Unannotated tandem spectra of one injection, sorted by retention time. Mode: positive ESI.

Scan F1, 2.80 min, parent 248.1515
strong (>30%): 225.0894 155.1171
medium (5-30%): 112.1126 226.0928 210.0686 84.0828 113.0712 131.0461 119.0463 107.0496 207.0806 182.0724 129.1399 91.0554 179.0850 103.0550
weak (<5%): 181.0671 239.1048

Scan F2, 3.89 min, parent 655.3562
strong (>30%): 655.3515
medium (5-30%): 652.3439 652.8461 653.3457
weak (<5%): 89.0631 481.2635 349.1820 177.1107 630.3453

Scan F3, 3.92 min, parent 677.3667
strong (>30%): 677.3648
medium (5-30%): 674.3620 674.8572 675.3655 349.1818 675.8578 133.0850
weak (<5%): 437.2337 622.0234 305.1573

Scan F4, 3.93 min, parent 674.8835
strong (>30%): 133.0865 144.0793

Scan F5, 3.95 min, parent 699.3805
strong (>30%): 699.3812
medium (5-30%): 696.3677 696.8715 697.3730 133.0847
weak (<5%): 393.2080 166.0893 569.3116 697.8732 437.2327 177.1158

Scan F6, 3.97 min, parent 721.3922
strong (>30%): 721.3892 718.3802
medium (5-30%): 718.8844 719.3837 472.2089 719.8893 89.0615 481.2622 525.2864 177.1104
weak (<5%): 305.1554 261.1354 349.1888 133.0849 437.2371

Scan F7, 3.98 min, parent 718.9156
strong (>30%): 472.2051 133.0868 349.1787 113.0600 89.0645

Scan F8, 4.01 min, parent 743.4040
strong (>30%): 743.4053
medium (5-30%): 740.8936 740.3920 741.3989 180.0993 303.1681
weak (<5%): 89.0639 317.1100 120.0823 393.2154 349.1797 741.8847 305.1495 426.2468 133.0881

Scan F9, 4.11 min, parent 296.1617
strong (>30%): 124.0761 285.1602 125.0840 110.0598 164.0700 211.1225
medium (5-30%): 136.0743 225.1390 283.1453 286.1659 269.1291 284.1488 271.1395 270.1328 282.1360 180.1016 96.0794 239.1545 272.1507

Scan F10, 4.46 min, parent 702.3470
strong (>30%): 577.2663 578.2709 702.3504 591.3167 453.1829
medium (5-30%): 452.1851 454.1954 343.1659 455.2007 344.1678 592.3201 644.0098 380.1590 579.2682 381.1649
weak (<5%): 467.2489

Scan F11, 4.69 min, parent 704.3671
strong (>30%): 343.1655 591.3166
medium (5-30%): 344.1649 592.3229 289.1188 466.2301 593.3288 290.1227 467.2556 577.2755

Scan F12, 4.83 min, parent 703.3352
strong (>30%): 578.2509 703.3373 343.1640 579.2523 453.1673 455.1808 454.1714 591.3185
medium (5-30%): 456.1808 381.1422 290.1007 580.2635 467.2360 592.3235 644.0184 292.1182 466.2334 344.1697 411.1649 458.2163 289.1174

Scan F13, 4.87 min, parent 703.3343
strong (>30%): 578.2483 703.3351 579.2507 453.1630 454.1723 455.1805
medium (5-30%): 343.1632 381.1455 580.2578 456.1918 290.0978 382.1470
weak (<5%): 591.3168 411.1587 592.3224

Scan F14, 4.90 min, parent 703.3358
strong (>30%): 578.2509 579.2506 455.1792 703.3344 453.1637 454.1706
medium (5-30%): 343.1634 381.1455 591.3212 456.1888 580.2631 507.2430 411.1511 290.1032
weak (<5%): 592.3152

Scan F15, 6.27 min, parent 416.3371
strong (>30%): 416.3365 85.0297
medium (5-30%): 144.1020 339.2466 145.0488 204.1212

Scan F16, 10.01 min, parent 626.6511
strong (>30%): 623.0334 624.0338
medium (5-30%): 541.0076 625.0311 190.9032 478.9921 542.0080 477.9939
weak (<5%): 559.0250 622.0327 351.9620

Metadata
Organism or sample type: Homo sapiens
Mass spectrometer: impact
Material: feces
Clinical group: ulcerative colitis
Treatment: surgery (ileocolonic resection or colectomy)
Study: SEED Grants - IBD Fecal
Tags: GNPS, IBD, Fecal, Metabolomics
